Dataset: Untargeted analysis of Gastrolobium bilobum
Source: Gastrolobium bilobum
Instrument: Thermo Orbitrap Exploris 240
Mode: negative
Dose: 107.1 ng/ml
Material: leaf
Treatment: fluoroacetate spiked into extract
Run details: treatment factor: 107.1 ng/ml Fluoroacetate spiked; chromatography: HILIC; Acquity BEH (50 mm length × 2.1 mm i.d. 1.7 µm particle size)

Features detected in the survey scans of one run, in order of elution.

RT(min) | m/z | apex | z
1.49 | 166.994 | 4.4e4 | -
1.49 | 222.935 | 2.2e5 | -
1.49 | 144.992 | 8.8e4 | -
1.49 | 314.109 | 8.0e4 | -
1.49 | 212.906 | 5.8e4 | -
1.50 | 98.907 | 1.1e5 | -
1.50 | 205.932 | 7.9e4 | -
1.50 | 290.922 | 5.9e4 | -
1.50 | 140.986 | 4.8e4 | -
1.50 | 204.088 | 2.2e5 | -
1.50 | 297.119 | 1.0e5 | -
1.50 | 263.938 | 8.2e4 | -
1.50 | 423.143 | 7.8e4 | -
1.50 | 182.978 | 6.3e4 | -
1.50 | 392.120 | 4.8e4 | -
1.50 | 450.162 | 2.4e5 | 1
1.50 | 197.029 | 8.3e4 | -
1.50 | 287.090 | 5.6e4 | -
1.50 | 373.116 | 5.3e4 | -
1.50 | 100.905 | 5.1e4 | -
1.50 | 267.083 | 8.9e4 | -
1.50 | 316.739 | 4.7e4 | -
1.50 | 500.162 | 4.6e4 | -
1.50 | 142.897 | 4.6e4 | -
1.51 | 93.021 | 1.6e5 | -
1.51 | 235.082 | 2.5e5 | -
1.51 | 662.139 | 4.7e4 | -
1.52 | 94.981 | 2.7e5 | -
1.52 | 214.072 | 6.5e4 | -
1.52 | 298.078 | 5.8e4 | -
1.52 | 390.108 | 4.8e4 | -
1.52 | 656.147 | 3.0e5 | 1
1.52 | 629.128 | 2.4e5 | 1
1.52 | 376.089 | 1.9e5 | -
1.52 | 122.061 | 8.4e4 | -
1.52 | 449.203 | 5.7e4 | -
1.52 | 173.045 | 5.5e4 | -
1.52 | 65.906 | 4.6e4 | -
1.52 | 309.934 | 8.3e4 | -
1.52 | 331.932 | 5.0e4 | -
